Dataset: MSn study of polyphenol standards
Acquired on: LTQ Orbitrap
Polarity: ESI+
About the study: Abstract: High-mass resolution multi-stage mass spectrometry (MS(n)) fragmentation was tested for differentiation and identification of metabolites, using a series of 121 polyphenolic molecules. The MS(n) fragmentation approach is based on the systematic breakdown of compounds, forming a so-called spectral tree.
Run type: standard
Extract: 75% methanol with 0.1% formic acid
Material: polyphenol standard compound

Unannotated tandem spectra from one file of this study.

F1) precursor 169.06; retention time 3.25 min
#Peak m/z	INTENSITY
67.889	56
68.999	65
79.108	61
109.011	60
122.864	71
123.121	68
141.070	999
142.172	61
144.956	65
160.904	67

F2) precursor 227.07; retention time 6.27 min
#Peak m/z	INTENSITY
105.033	217
107.012	51
125.023	30
153.070	58
171.080	32
181.065	809
199.075	999
209.060	210
227.070	31

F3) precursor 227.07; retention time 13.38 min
#Peak m/z	INTENSITY
105.033	201
107.012	54
125.023	32
153.070	56
171.080	32
181.065	802
199.075	999
209.060	202
227.070	27

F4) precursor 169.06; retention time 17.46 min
#Peak m/z	INTENSITY
61.082	71
83.961	60
89.071	64
139.169	76
141.070	999
151.005	59
162.981	53
166.139	65
166.143	58

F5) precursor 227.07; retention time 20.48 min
#Peak m/z	INTENSITY
105.033	207
107.012	61
125.023	27
153.069	54
171.080	35
181.065	821
199.075	999
209.060	221
227.070	28
